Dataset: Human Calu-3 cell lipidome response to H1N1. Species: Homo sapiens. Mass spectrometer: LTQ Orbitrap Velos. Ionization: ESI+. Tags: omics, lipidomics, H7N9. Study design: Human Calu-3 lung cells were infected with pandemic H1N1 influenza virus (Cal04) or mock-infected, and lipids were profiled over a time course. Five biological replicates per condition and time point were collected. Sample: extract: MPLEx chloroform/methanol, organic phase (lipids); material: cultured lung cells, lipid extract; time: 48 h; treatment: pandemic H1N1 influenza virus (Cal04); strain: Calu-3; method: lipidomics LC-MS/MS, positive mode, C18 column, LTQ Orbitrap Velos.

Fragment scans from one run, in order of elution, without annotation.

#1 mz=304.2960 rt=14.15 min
(169.0764) 0.060
(173.0961) 0.071
(286.2845) 0.343
(290.2284) 0.110
(304.2990) 1.000

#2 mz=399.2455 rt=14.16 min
(98.9829) 0.094
(101.0947) 0.138
(124.9981) 0.058
(143.0084) 0.210
(199.0699) 1.000
(299.1574) 0.208

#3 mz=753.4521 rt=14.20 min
(98.9828) 1.000
(155.0444) 0.248
(211.1060) 0.250
(267.1681) 0.121

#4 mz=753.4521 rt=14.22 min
(211.0720) 0.070
(267.0817) 1.000
(487.2821) 0.067
(655.7606) 0.040
(681.2334) 0.044
(693.2861) 0.447
(735.4846) 0.305
(736.4631) 0.138
(753.4502) 0.081

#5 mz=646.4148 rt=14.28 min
(160.0881) 0.279
(530.2910) 0.139
(548.1945) 0.481
(553.4951) 0.246
(555.1877) 0.152
(558.9219) 0.146
(586.4706) 1.000
(624.4418) 0.174
(628.5233) 0.518
(629.8093) 0.284

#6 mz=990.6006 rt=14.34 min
(578.4847) 0.579
(710.1544) 0.690
(881.8801) 1.000
(892.6261) 0.696
(906.7174) 0.506
(918.5420) 0.886
(930.3646) 0.775
(954.5562) 0.745
(971.8546) 0.452
(973.4578) 0.724

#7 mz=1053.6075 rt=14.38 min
(364.8637) 0.151
(549.2448) 0.339
(551.2421) 0.271
(585.3363) 0.701
(622.1327) 0.238
(685.2097) 0.321
(849.5179) 0.306
(995.8759) 0.340
(997.4882) 1.000
(1018.6023) 0.265

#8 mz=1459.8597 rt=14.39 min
(406.7003) 0.278
(531.3741) 0.187
(606.5831) 0.416
(696.3838) 0.200
(853.0461) 0.420
(1171.7949) 0.227
(1360.4120) 0.233
(1411.9209) 0.242
(1427.5024) 0.241
(1443.2495) 1.000

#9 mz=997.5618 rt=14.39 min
(375.1524) 0.130
(509.2715) 0.613
(510.2747) 1.000
(511.2780) 0.620

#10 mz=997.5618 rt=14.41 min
(509.2604) 0.531
(510.2651) 1.000
(511.3195) 0.609

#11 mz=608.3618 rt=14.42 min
(267.1074) 0.151
(549.2929) 0.392
(550.2451) 1.000
(551.2827) 0.379
(553.1302) 0.786
(564.3402) 0.308
(565.3646) 0.272
(578.3345) 0.190
(590.3267) 0.298
(591.4313) 0.360

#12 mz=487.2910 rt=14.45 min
(319.1049) 0.192
(375.1667) 1.000
(431.2278) 0.147

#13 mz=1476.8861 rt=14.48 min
(531.3554) 0.245
(646.5076) 0.123
(872.3309) 0.162
(880.4358) 0.296
(1080.3699) 0.145
(1262.7964) 0.260
(1369.8777) 0.181
(1385.8130) 0.206
(1433.5612) 0.183
(1450.2194) 1.000

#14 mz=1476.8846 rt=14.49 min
(514.8650) 0.251
(889.2262) 0.188
(902.4934) 0.162
(1138.6290) 0.366
(1212.6937) 0.434
(1300.2251) 1.000
(1416.0828) 0.711
(1440.5208) 0.209
(1457.5703) 0.490
(1462.9832) 0.156

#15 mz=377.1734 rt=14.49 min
(263.0431) 0.207
(264.0464) 0.773
(265.0486) 1.000
(320.1082) 0.216
(321.1108) 0.658
(377.1732) 0.121

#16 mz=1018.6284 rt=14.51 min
(531.2524) 0.982
(532.2560) 1.000

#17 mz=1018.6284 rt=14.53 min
(531.2928) 0.906
(532.3197) 1.000
(1000.8508) 0.074

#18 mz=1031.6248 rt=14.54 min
(133.0840) 0.284
(247.2022) 0.063
(291.2278) 0.093
(375.1581) 0.074
(376.1531) 0.098
(531.2568) 0.071
(919.3636) 0.323
(920.3721) 0.087
(975.4272) 1.000
(976.4279) 0.356

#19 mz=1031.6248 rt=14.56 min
(528.3269) 0.058
(748.4247) 0.043
(919.3546) 0.097
(973.5017) 0.044
(974.5504) 0.463
(975.5070) 1.000
(976.5071) 0.263
(1013.0996) 0.098
(1013.7889) 0.706
(1014.7437) 0.663

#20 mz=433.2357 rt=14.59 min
(98.9830) 1.000
(208.9503) 0.077
(210.9469) 0.102
(244.9935) 0.051
(321.1110) 0.056
(377.1737) 0.071

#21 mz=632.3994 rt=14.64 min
(146.0741) 0.257
(543.2419) 0.208
(560.4525) 0.103
(572.3236) 0.120
(573.4299) 0.130
(575.2065) 0.111
(576.2522) 0.127
(614.4330) 1.000
(615.4835) 0.390
(632.4009) 0.748

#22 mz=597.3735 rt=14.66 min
(313.1917) 0.420
(316.3354) 0.237
(335.1972) 0.518
(419.4398) 0.389
(476.2496) 0.356
(514.4960) 0.358
(541.2968) 1.000
(544.4473) 0.372
(582.2876) 0.540
(588.5260) 0.270

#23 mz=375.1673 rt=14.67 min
(263.0430) 0.466
(319.1046) 1.000
(375.1665) 0.581

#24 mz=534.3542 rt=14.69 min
(375.1647) 0.182
(376.1698) 0.720
(377.1727) 0.936
(431.2299) 0.054
(432.2314) 0.479
(433.2343) 1.000
(488.2912) 0.070
(489.2958) 0.463
(534.3531) 0.092

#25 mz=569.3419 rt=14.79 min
(199.1299) 0.085
(375.1505) 0.104
(457.1525) 0.051
(475.1642) 0.103
(510.2737) 0.135
(511.2775) 1.000
(513.2192) 0.130
(531.2249) 0.165

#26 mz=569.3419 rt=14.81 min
(509.2156) 0.119
(510.3271) 0.163
(511.2777) 1.000
(513.3667) 0.292
(551.4615) 0.161
(552.3005) 0.045
(560.6870) 0.086

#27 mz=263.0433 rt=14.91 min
(62.9312) 0.072
(161.1496) 0.104
(177.2050) 0.054
(180.9923) 0.085
(189.1703) 0.046
(202.9553) 0.064
(217.1362) 0.170
(219.0376) 0.067
(244.0262) 0.046
(245.3033) 1.000

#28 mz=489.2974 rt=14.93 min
(263.0426) 0.081
(264.0468) 0.125
(265.0479) 0.080
(319.1047) 0.183
(320.1081) 0.583
(321.1104) 0.476
(375.1644) 0.098
(376.1699) 0.611
(377.1724) 1.000

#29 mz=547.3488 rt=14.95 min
(486.4312) 0.091
(487.3593) 1.000
(488.3284) 0.087
(489.2351) 0.119
(503.1431) 0.084
(511.2958) 0.117
(515.2188) 0.119
(529.4730) 0.161
(530.5555) 0.324
(538.6287) 0.182

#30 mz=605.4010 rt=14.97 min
(95.0843) 1.000
(97.1000) 0.439
(109.0997) 0.638
(111.1152) 0.397
(121.0994) 0.341
(123.1151) 0.416
(135.1147) 0.413
(149.1302) 0.260
(265.2487) 0.840
(267.2643) 0.340
